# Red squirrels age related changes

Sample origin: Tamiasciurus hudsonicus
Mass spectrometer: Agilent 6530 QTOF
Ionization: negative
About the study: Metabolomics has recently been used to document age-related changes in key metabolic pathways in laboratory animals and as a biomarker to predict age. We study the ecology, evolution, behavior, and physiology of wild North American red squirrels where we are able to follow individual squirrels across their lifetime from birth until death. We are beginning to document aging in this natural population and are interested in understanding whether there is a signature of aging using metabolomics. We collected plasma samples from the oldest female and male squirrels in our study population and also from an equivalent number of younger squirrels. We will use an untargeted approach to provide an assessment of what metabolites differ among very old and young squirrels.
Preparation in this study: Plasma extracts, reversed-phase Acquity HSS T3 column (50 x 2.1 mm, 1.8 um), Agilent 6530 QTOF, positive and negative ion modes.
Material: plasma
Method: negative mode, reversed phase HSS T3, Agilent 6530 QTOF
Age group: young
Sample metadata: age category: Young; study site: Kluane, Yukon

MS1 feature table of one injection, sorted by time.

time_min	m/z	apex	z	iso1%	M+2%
0.36	164.931	1.5e3	-	-	-
0.49	257.819	4.0e3	-	-	-
0.50	255.822	4.2e3	-	-	-
0.50	197.807	2.6e3	-	-	-
0.50	195.810	2.0e3	-	-	-
0.50	259.817	1.6e3	-	-	-
0.51	148.949	6.5e3	1	17	54
0.51	272.959	5.4e3	-	-	-
0.51	164.836	4.1e3	-	-	-
0.51	114.989	3.5e3	1	12	17
0.51	262.929	2.4e3	-	-	-
0.51	288.936	2.1e3	-	-	-
0.51	216.937	3.1e3	-	-	-
0.51	170.869	2.7e3	-	-	-
0.51	274.957	2.3e3	-	-	-
0.51	172.868	1.8e3	-	-	-
0.51	273.959	1.8e3	-	-	-
0.51	218.934	1.3e3	-	-	-
0.51	126.880	1.3e3	-	-	-
0.52	102.957	5.7e3	-	-	-
0.52	242.942	2.4e3	-	-	-
0.52	145.098	1.4e3	-	-	-
0.53	430.928	7.8e3	-	-	-
0.53	566.905	7.3e3	-	-	-
0.53	498.916	7.3e3	-	-	-
0.53	634.891	6.8e3	-	-	-
0.53	702.878	4.8e3	-	-	-
0.53	199.069	3.1e3	-	-	-
0.53	335.044	3.1e3	-	-	-
0.53	582.878	2.5e3	-	-	-
0.53	349.060	2.2e3	-	-	-
0.53	514.894	2.0e3	-	-	-
0.53	281.073	1.5e3	-	-	-
0.54	674.982	4.6e3	-	-	-
0.54	606.993	4.3e3	-	-	-
0.54	539.006	4.0e3	-	-	-
0.54	403.032	3.8e3	-	-	-
0.54	810.953	3.2e3	-	-	-
0.54	621.011	3.0e3	-	-	-
0.54	471.018	3.0e3	-	-	-
0.54	553.022	2.9e3	-	-	-
0.54	562.897	2.5e3	-	-	-
0.54	878.932	2.5e3	-	-	-
0.54	417.048	2.4e3	-	-	-
0.54	485.035	2.1e3	-	-	-
0.55	740.847	9.8e3	-	-	-
0.55	690.880	9.7e3	-	-	-
0.55	468.897	9.5e3	-	-	-
0.55	808.837	8.7e3	-	-	-
0.55	834.842	7.6e3	-	-	-
0.55	400.909	6.1e3	-	-	-
0.56	648.856	5.4e3	-	-	-
0.56	716.845	4.1e3	-	-	-
0.57	376.905	9.0e3	-	-	-
0.57	172.941	5.8e3	-	-	-
0.58	344.820	9.9e3	-	-	-
0.58	290.856	9.4e3	-	-	-
0.58	160.915	8.4e3	-	-	-
0.58	472.764	7.8e3	-	-	-
0.58	530.723	6.5e3	-	-	-
0.58	598.709	6.5e3	-	-	-
0.58	474.761	5.6e3	-	-	-
0.58	532.721	5.1e3	-	-	-
0.58	470.766	5.1e3	-	-	-
0.58	534.714	2.6e3	-	-	-
0.59	462.734	7.2e3	-	-	-
0.59	404.777	6.3e3	-	-	-
0.59	454.703	6.2e3	-	-	-
0.59	348.815	5.8e3	-	-	-
0.59	520.694	5.3e3	-	-	-
0.59	96.922	5.3e3	-	-	-
0.59	162.912	4.9e3	-	-	-
0.59	406.773	4.4e3	-	-	-
0.60	338.785	7.3e3	-	-	-
0.60	334.791	7.0e3	-	-	-
0.60	578.652	6.5e3	-	-	-
0.60	570.622	5.8e3	-	-	-
0.60	452.706	5.7e3	-	-	-
0.60	394.748	5.5e3	-	-	-
0.60	512.662	5.0e3	-	-	-
0.61	161.045	1.0e4	-	-	-
0.61	143.035	4.1e3	-	-	-
0.61	104.035	1.8e3	-	-	-
0.61	173.103	1.5e3	-	-	-
0.62	446.671	9.7e3	-	-	-
0.62	500.637	9.3e3	-	-	-
0.62	203.021	9.2e3	-	-	-
0.62	124.007	7.4e3	-	-	-
0.62	564.587	6.8e3	-	-	-
0.62	388.713	6.2e3	-	-	-
0.62	618.551	6.0e3	-	-	-
0.62	382.720	5.8e3	-	-	-
0.62	440.680	5.2e3	-	-	-
0.62	119.947	4.0e3	-	-	-
0.62	448.669	4.0e3	-	-	-
0.62	284.777	3.8e3	-	-	-
0.62	556.598	3.3e3	-	-	-
0.62	498.641	3.2e3	-	-	-
0.62	320.936	2.9e3	-	-	-
0.62	205.017	2.8e3	-	-	-
